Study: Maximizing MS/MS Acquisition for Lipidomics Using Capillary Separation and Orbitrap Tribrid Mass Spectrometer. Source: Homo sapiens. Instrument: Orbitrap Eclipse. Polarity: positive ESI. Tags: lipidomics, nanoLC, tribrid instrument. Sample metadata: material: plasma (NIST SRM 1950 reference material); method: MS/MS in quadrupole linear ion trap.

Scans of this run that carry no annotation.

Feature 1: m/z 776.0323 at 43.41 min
386.8230 24
401.6591 24
402.8760 13
427.9330 22
428.9030 17
443.6901 21
470.8080 48
485.5660 25
486.0110 14
512.9450 100
515.8940 13
516.8440 37
517.5090 11
517.9200 14
528.9560 18
544.9320 69
565.9771 12
566.9111 17
580.8810 27
593.8391 29
607.8940 32
717.8821 51

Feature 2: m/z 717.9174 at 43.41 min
183.9260 49
358.8970 17
384.9340 30
386.7480 71
398.8820 16
427.7290 17
428.7520 100
443.7650 26
470.8221 69
485.1980 18
485.8430 32
495.9550 18
497.7951 18
512.9350 86
516.7450 36
517.8800 16
523.9481 31
544.8240 30
545.2330 16
580.8580 62
607.8651 39
608.2820 24

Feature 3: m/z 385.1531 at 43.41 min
73.0980 19
75.0740 11
90.9951 21
148.9590 18
150.8730 12
167.0201 37
168.9950 16
221.0550 25
223.0650 66
225.0520 90
226.0551 26
227.0350 100
238.9160 30
239.9161 24
240.9870 23
246.0770 10
297.1021 24
298.0261 22
300.8950 27
301.2220 18
328.0770 11
358.6910 54

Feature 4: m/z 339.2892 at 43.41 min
56.9480 100
68.9910 89
71.0430 48
81.0390 41
83.0960 98
85.1110 31
86.0680 22
93.0361 25
95.1120 63
98.1271 39
107.0340 28
109.0810 41
111.1010 57
112.1100 24
121.0910 47
128.1081 20
135.0710 47
149.0291 22
163.0621 21
283.1690 50
304.2150 58
322.3500 55

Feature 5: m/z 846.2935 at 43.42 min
91.0151 17
118.0000 11
148.9960 47
184.0540 34
221.1540 60
225.1861 74
238.8181 38
239.1551 100
286.0950 44
295.0831 43
298.9980 96
313.2321 32
421.1830 13
526.4280 10
547.5330 10
549.6280 34
573.5081 42
575.6481 15
641.5100 14
656.7290 14
726.5160 23
810.4660 12

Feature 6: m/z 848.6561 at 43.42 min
549.8410 9
551.6960 100
577.3701 60
577.8311 73
579.3560 6
605.6021 4

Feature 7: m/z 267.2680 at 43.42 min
56.9571 100
68.9860 14
71.0100 13
81.0010 13
83.0520 11
85.0041 11
94.9370 23
97.0850 18
99.0990 28
107.0730 13
111.0320 18
121.0470 22
137.1250 14
147.1660 12
149.1010 24
151.1210 14
153.0650 10
165.1650 18
193.2140 12
231.1110 11
248.9571 19
249.2880 12

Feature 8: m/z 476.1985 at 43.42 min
87.9430 30
142.0630 100
148.9310 35
150.0250 25
202.1960 20
223.1390 24
224.0330 21
226.0811 21
227.0200 26
228.1241 21
239.0831 20
240.0820 20
241.0460 57
241.9901 28
285.2120 30
297.9431 28
300.3400 26
301.2160 23
355.9410 20
371.7860 22
372.1540 30
461.4861 21

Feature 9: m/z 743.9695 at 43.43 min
183.9700 7
384.7030 12
400.6910 9
412.8040 44
426.7010 8
427.6530 18
428.0090 11
429.1780 7
454.7710 42
468.9991 12
469.8281 39
483.6960 15
484.2511 8
496.7710 35
497.1241 28
510.8751 8
511.8410 85
525.9091 21
538.9141 100
578.8721 20
620.9150 86
743.9730 40

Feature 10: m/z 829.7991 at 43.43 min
70.9260 2
80.9530 2
83.0730 3
95.0251 4
109.0780 4
184.0770 27
225.2340 8
254.2620 2
272.1550 5
299.2450 2
523.5190 31
545.5840 2
551.4510 8
569.5410 2
570.5350 100
573.5830 13
646.4221 2

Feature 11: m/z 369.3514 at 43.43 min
54.9961 6
56.9320 16
71.0790 24
73.0561 30
83.0911 4
91.0220 31
101.0981 50
111.0070 78
128.9810 100
147.0511 46
148.0630 4
149.0760 10
149.9900 4
150.9730 5
167.0350 6
169.0270 5
268.9260 8
284.9771 49
299.0060 6
300.9970 8
355.0300 19
357.7430 24

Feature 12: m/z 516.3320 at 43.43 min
70.9640 7
88.0831 56
88.8610 4
90.0020 5
119.0550 100
121.0210 5
131.0130 6
135.1051 19
281.1610 7
286.9980 8
327.3571 14
344.2971 5
355.1950 43
379.3150 8
415.2760 15
425.4221 5
427.3090 7
438.8150 6
443.3730 10
460.0600 6
481.4011 6
498.9850 7

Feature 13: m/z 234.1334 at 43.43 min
42.9050 12
55.0340 17
56.8980 6
59.0100 5
71.0671 13
83.0500 15
94.9321 4
98.9510 7
101.1391 13
111.0460 60
117.1570 5
129.1161 9
146.9481 13
155.0150 68
173.0490 83
173.9450 4
174.9360 4
176.1031 5
188.0180 8
199.0310 8
205.9210 4
217.1120 100

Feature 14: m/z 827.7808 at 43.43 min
81.0930 4
82.0301 4
83.0830 5
85.0780 7
109.0820 5
184.0771 53
240.2031 6
311.0530 4
339.0360 21
341.0570 4
355.1591 5
524.3931 6
526.5030 7
551.6080 13
552.5370 43
553.5430 100
554.5960 83
580.9261 3
581.6780 5
582.5510 5
591.4911 4
593.4611 4

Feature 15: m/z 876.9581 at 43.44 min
81.8940 6
83.9810 5
95.9770 22
97.9570 14
110.0040 18
111.9770 8
121.9240 14
123.9060 9
135.8500 15
137.8720 5
149.8140 7
151.8450 4
165.8260 4
239.9120 11
247.8970 11
265.8400 34
313.8300 5
339.8020 6
577.7230 100
578.5840 20
603.3840 41
603.9680 54

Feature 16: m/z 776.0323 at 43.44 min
386.9180 47
387.3480 30
387.7690 76
428.8760 44
429.7420 43
430.0670 34
443.8751 33
470.9921 37
471.9660 91
486.8581 45
499.0150 34
513.7010 35
514.0591 75
517.8480 84
530.0180 56
545.7260 43
546.0330 41
555.9020 32
581.8141 66
608.9611 100
718.9140 49
760.8760 61

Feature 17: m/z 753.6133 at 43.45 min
184.0690 100
185.0320 28
185.9540 13
570.5430 10

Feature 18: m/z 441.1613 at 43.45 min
56.9970 2
68.9460 3
83.0360 2
95.0630 4
99.0311 100
111.1150 2
127.1470 3
153.1350 2
158.9481 6
181.0260 6
185.2320 2
203.1860 4
217.1571 4
265.1021 3
352.0551 44
356.7350 14
357.2530 5
370.8690 3
371.2680 3
381.4431 4
385.2050 2
398.7000 4

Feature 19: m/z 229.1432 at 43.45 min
55.0041 6
57.0070 3
69.0220 12
73.0631 2
88.0920 7
100.0451 100
105.0080 3
108.1070 2
109.1440 3
114.1170 10
114.9410 6
142.0660 4
150.9380 3

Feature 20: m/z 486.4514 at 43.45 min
59.0101 5
59.9711 100
85.0020 4
88.1130 16
102.0170 14
107.9440 2
111.0621 6
175.0450 3
211.0290 3
217.1200 2
328.1510 2
358.7480 15
373.8600 3
375.0800 5
385.1810 3
402.3511 5
402.8220 5
411.2650 4
415.0750 3
441.7980 2
450.2790 3
469.2840 4

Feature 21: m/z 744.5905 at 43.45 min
86.0981 3
184.0830 100
185.1260 3
385.7530 4
413.7050 4
427.8141 2
455.7601 4
470.9311 3
497.8490 9
511.8300 3
512.7791 9
538.9500 2
539.9200 12
603.5770 23
620.8071 3
621.9000 11

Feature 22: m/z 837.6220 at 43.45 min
86.1021 7
184.1150 100
185.1220 15
538.5320 4
550.6800 5
552.6330 3
563.5850 5
564.3571 9
564.7130 3
577.5710 2
592.6020 2
654.6301 12
766.6610 2
778.5601 6

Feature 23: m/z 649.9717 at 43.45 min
184.0850 17
353.8571 26
358.8560 19
372.6880 17
381.6551 42
399.8150 29
423.7701 76
427.8640 18
438.7420 17
441.6820 32
456.8000 34
465.8930 95
467.3250 17
473.9061 19
480.8860 25
507.9580 98
522.8710 66
523.4501 18
525.8890 24
550.0060 100
550.4750 19
631.9901 22

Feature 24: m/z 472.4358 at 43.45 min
71.0150 29
74.0420 18
82.9571 19
88.1080 46
102.0980 95
132.8740 17
167.1730 35
176.8890 22
203.7860 21
213.0380 28
230.9880 100
231.2920 72
233.7370 17
356.8760 85
374.7390 31
384.3501 30
384.8100 18
386.7080 20
388.7361 26
411.9720 15
413.3090 19
437.3800 24

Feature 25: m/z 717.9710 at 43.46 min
384.9660 31
386.7610 88
400.8220 27
427.8450 28
428.8210 86
442.6871 21
443.7461 42
470.7990 55
471.2270 39
484.8870 21
485.6620 33
485.9930 26
495.7470 26
511.9561 23
512.8860 100
516.8300 49
523.9390 52
544.9100 31
565.9180 42
580.9290 81
593.8121 23
607.9440 50

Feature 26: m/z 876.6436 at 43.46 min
247.7400 12
265.7690 36
313.7220 6
339.7700 7
576.1190 3
577.3420 49
578.0110 100
603.3791 55
603.9370 64
605.3240 5

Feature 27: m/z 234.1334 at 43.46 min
57.0090 100
59.0310 2
81.0060 6
92.9461 2
95.0701 6
100.9910 4
105.1041 3
109.1110 5
111.0071 3
123.0610 7
133.0710 4
135.0610 3
137.1300 6
150.9370 4
173.9611 5
175.0890 3
177.1150 3
179.1301 100
189.0700 3
217.1841 11
218.0671 3
218.9960 4

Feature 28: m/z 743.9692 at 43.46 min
184.0691 81
286.0020 16
286.3500 26
413.7990 19
414.7100 45
429.8590 33
455.8020 9
456.7210 50
470.8200 22
471.7981 29
486.9361 11
497.8440 10
498.9660 46
510.9021 9
512.8831 26
514.0010 51
527.8980 24
539.9150 15
540.8550 92
581.0270 18
622.4270 12
622.8850 100

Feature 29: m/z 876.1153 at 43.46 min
576.0640 3
577.4190 59
577.9990 100
603.4200 59
603.8970 66
605.2020 2

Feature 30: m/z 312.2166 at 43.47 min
56.9880 90
69.0560 8
73.0460 18
91.0410 22
95.1011 9
123.0620 18
149.0040 19
151.0920 11
165.0621 26
211.1240 8
221.0330 38
222.0580 70
225.1020 27
225.8770 15
226.1860 15
226.9510 9
227.8941 9
239.0760 45
240.0430 100
249.1340 41
267.2010 26
277.2330 12

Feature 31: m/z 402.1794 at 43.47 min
91.0440 25
99.0141 55
100.1110 30
128.9600 22
149.0981 25
150.0161 15
166.9670 26
167.9890 16
171.0380 29
185.0850 14
221.0500 43
222.0570 61
224.9910 89
226.0690 100
228.0980 15
239.1160 62
240.0260 87
295.0621 25
296.0310 86
298.9481 18
300.1160 36
313.9360 18

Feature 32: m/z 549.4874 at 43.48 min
69.0521 9
71.1030 8
73.0381 7
81.0810 12
85.0970 7
97.1320 9
109.0921 7
111.0951 5
121.1250 6
149.0350 18
166.9841 17
221.0670 61
225.1091 45
226.9831 7
238.1310 5
239.0331 100
281.1030 8
295.0870 29
299.0180 34
313.1470 7
355.0521 7
369.1060 26

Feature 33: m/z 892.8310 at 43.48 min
81.0521 7
88.1031 100
120.9821 8
146.8920 5
183.9960 16
262.0760 6
264.1560 7
339.1290 4
340.0810 16
341.1670 13
343.1581 6
356.8290 6
427.5030 5
509.3660 4
551.3931 5
585.0950 5
595.0220 5
597.4500 6
599.6520 6
626.5001 8
757.1561 7
809.7380 7

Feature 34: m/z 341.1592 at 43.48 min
54.9910 9
56.9820 31
71.0460 10
73.0571 100
73.9630 36
85.0180 25
86.0470 8
88.0470 13
91.0980 79
92.0040 30
97.0200 7
99.0980 73
100.0450 20
110.1001 11
130.9600 8
137.0660 9
138.9781 8
184.1321 7
300.2001 7
314.2460 7
325.9831 43
326.3790 23

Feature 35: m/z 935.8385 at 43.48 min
85.0810 11
102.1161 100
103.0930 12
577.6910 3

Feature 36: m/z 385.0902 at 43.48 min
72.9910 14
81.0580 2
91.0800 17
98.9390 19
123.1390 3
148.9281 18
160.0000 3
166.9980 13
202.1340 3
221.0390 40
225.0760 87
226.9350 14
239.0331 45
281.0851 3
295.0840 12
299.0570 25
313.0570 4
356.7751 100

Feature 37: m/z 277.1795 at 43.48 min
56.9900 32
58.0540 10
59.9360 20
82.9101 12
132.9941 11
146.9320 11
157.9671 28
161.9391 16
164.9410 11
166.1810 11
173.1181 10
175.9851 10
176.9910 13
178.0130 13
179.0071 10
192.9971 13
205.1030 11
218.0141 25
221.1740 17
222.1530 22
232.0870 19
236.1671 100

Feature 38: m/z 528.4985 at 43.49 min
84.9701 4
86.0170 4
102.1330 57
103.1280 11
104.0581 74
109.1140 3
123.0281 3
124.9900 2
184.0710 100
202.0870 5
258.1130 3
265.1701 2
284.2041 3
403.3900 2
445.9001 3
493.2900 2
511.3110 20
526.2861 3

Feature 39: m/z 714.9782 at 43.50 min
355.8730 20
382.8410 16
383.8310 77
398.6670 22
424.8100 24
425.8290 100
440.8741 36
466.8920 21
467.8300 83
482.8151 32
483.3160 10
494.7641 14
509.8890 96
513.8600 46
514.8860 11
535.8950 12
541.9350 56
562.9380 16
563.8541 31
577.9860 81
590.9280 28
605.0291 63

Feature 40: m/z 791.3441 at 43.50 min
86.0751 5
120.8991 2
176.0320 2
184.0620 100
264.3250 4
314.1540 6
314.8080 3
315.3260 35
493.3430 2
521.4230 3
522.1650 3
551.7760 2
561.5471 2
584.2740 2
603.5811 2
651.6561 4
670.5370 2
721.7440 2
775.2811 11
775.8550 2

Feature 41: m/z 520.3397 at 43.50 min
59.9300 2
86.0100 6
104.1000 54
133.0750 3
148.9580 4
159.0761 7
159.9931 3
161.0720 4
184.0240 100
221.2260 2
238.9400 3
240.1790 2
264.2430 13
300.0480 4
383.1880 8
416.0581 3
443.2501 2
460.1530 2
502.3610 18
520.3430 30

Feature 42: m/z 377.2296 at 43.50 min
56.9450 8
84.9940 7
88.1191 15
88.8860 9
97.0600 8
99.9860 11
105.0971 9
123.0900 7
128.8520 12
133.1321 10
149.0951 10
167.9670 9
178.9820 19
185.1120 17
196.9591 8
258.1821 8
296.0921 7
300.0940 9
316.1870 10
318.0660 10
336.3260 100
360.1400 12

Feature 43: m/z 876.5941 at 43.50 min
576.0870 3
577.4630 63
577.9880 69
603.6690 100
605.4430 3

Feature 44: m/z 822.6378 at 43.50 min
70.9990 5
81.0600 12
83.0141 10
85.1100 3
86.0700 4
95.0860 9
109.0210 7
123.0840 5
153.1141 4
184.0930 100
185.0340 7
211.0000 5
313.3030 6
523.5300 37
549.4921 82
551.5760 34
563.5251 7
577.1680 4
577.5731 48
578.0031 6
639.4301 4
639.7300 3

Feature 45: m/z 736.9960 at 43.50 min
101.9690 11
359.0010 14
384.9000 15
399.7100 18
401.0330 21
426.7410 34
441.4920 15
442.9690 15
468.8600 29
469.5091 12
483.0410 19
483.6560 20
510.9521 28
515.0441 11
538.0040 33
553.0151 65
616.9160 13
619.9051 41
631.0410 11
658.8350 100
659.2720 39
718.8151 18

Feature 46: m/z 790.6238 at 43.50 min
86.0771 4
142.0650 6
184.0791 100
185.1221 22
186.1740 11
376.2170 2
607.6000 3
731.5051 3

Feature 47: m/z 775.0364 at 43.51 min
183.9951 14
314.3070 80
315.3120 100
355.7800 12
383.6900 15
398.7501 11
424.8240 15
425.9150 53
440.7500 17
467.8540 58
483.0310 16
508.9831 11
510.0060 90
513.8530 47
525.1270 11
525.8181 14
541.8690 52
551.8871 13
577.9971 43
590.8311 15
605.0200 30
715.0031 43

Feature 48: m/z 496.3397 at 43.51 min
86.0070 6
89.0010 3
104.0620 84
133.0950 2
184.0260 100
313.2581 4
328.0091 5
383.0480 4
384.2560 16
439.1030 5
440.1171 25
440.4980 5
478.3210 17
496.3420 70

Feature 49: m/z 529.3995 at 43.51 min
59.9710 3
85.0200 7
86.0850 5
100.0310 2
102.1250 72
104.0920 62
148.9700 2
184.0810 100
284.2341 2
411.0290 3
498.4640 3
511.3940 17

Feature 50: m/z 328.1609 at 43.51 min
56.9030 9
70.9590 3
73.0040 4
95.0770 3
99.0711 17
123.0671 2
144.8981 2
148.9600 3
152.9820 3
154.1171 4
172.9401 2
221.0640 71
225.0051 30
229.1260 3
230.2040 5
233.0031 3
233.9090 9
237.8150 2
239.0000 100
252.1590 3
310.0811 2

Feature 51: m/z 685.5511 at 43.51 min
73.0630 3
91.0641 3
95.0270 2
149.0320 2
184.0221 3
225.2111 3
272.0520 2
299.1210 3
356.0121 3
358.9740 12
359.9530 10
429.2430 4
430.0521 8
430.3640 4
569.6210 3
570.1680 3
570.6200 100

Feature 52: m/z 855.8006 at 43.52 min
81.0210 6
83.0451 6
95.0961 7
97.0701 4
109.0810 5
239.2380 7
265.1800 4
551.5781 46
571.4280 4
573.5681 49
577.5671 72
580.5620 4
581.6550 4
599.5831 100

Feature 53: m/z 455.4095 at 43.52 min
66.9681 6
70.9521 10
83.0630 8
97.0520 12
109.0380 5
143.0190 9
149.1291 15
167.1780 12
174.9050 5
195.1130 11
212.8150 7
213.2010 7
231.1270 100
322.8030 5
355.8980 8
357.9200 12
371.9830 7
374.7910 6
399.8361 6
436.0320 7
437.0450 5
437.4710 7

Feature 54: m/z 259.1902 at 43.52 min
56.9920 57
69.0281 31
71.0340 27
81.0660 28
93.0600 18
95.0700 67
101.0640 39
105.0740 21
109.0721 25
119.0551 29
121.0771 21
123.0871 77
129.0980 49
133.0421 38
147.0010 100
149.1430 31
161.1521 33
175.0860 57
176.9900 32
199.0980 26
217.0490 50
241.2250 41

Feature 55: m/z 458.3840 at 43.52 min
56.9570 12
71.0061 11
74.1010 9
99.0340 7
102.0940 16
103.0611 6
109.0560 36
111.0950 11
127.0850 100
139.1130 8
153.0000 22
180.9640 30
184.9560 11
198.9180 11
203.1830 68
308.3520 86
315.3661 16
337.7000 6
358.7471 7
387.1490 11
416.3860 10
440.0821 7

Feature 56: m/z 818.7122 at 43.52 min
81.0461 3
121.0340 3
125.0841 4
137.0740 6
151.0190 14
162.9500 6
183.9960 100
185.0210 9
185.9770 6
191.0361 4
205.2161 3
416.3240 3
442.2631 3
521.4940 8
545.3290 3
547.4380 3
547.7730 6
573.4820 4
635.5181 3
759.2280 3
759.5870 5
818.7090 15

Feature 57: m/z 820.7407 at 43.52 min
78.9440 2
81.0080 5
86.0510 5
95.0660 7
97.0170 3
109.1081 4
135.1661 2
147.1121 3
184.0670 100
185.0980 2
237.1070 5
257.0901 2
521.4420 19
523.3520 3
547.4620 22
549.5520 28
575.5291 17
577.5460 11
603.5801 3
620.7110 4
761.5430 3
802.5701 2

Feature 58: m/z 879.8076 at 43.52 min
81.0331 7
83.1021 7
85.0841 3
95.0390 10
96.1130 5
97.0950 7
109.0360 7
111.0901 3
121.0670 5
135.0921 5
136.0190 3
265.2891 6
266.2291 9
267.2160 3
577.5910 14
578.5520 56
579.5840 100
580.5700 79
603.5710 5
604.6450 25
605.5601 54
606.5710 47

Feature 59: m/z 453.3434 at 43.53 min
71.0481 2
94.9780 2
100.1160 5
120.9301 4
135.0831 2
138.9460 2
141.0750 2
193.0670 1
209.1631 6
210.1490 12
225.9870 2
264.9921 1
326.2710 2
336.1730 5
369.4050 1
380.9110 1
383.9080 2
385.2180 1
417.2451 2
435.4520 33
444.7710 2
453.3480 100

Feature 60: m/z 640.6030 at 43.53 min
82.8980 5
85.0910 5
100.1170 6
147.1251 12
161.0910 13
173.0481 7
175.0181 5
189.2230 4
257.2381 5
259.1620 6
311.1931 5
339.3191 13
340.1390 6
341.3160 5
366.3470 5
369.2860 100
419.6930 6
541.7390 5
567.5490 4
587.6180 8
605.6180 12
622.7710 7
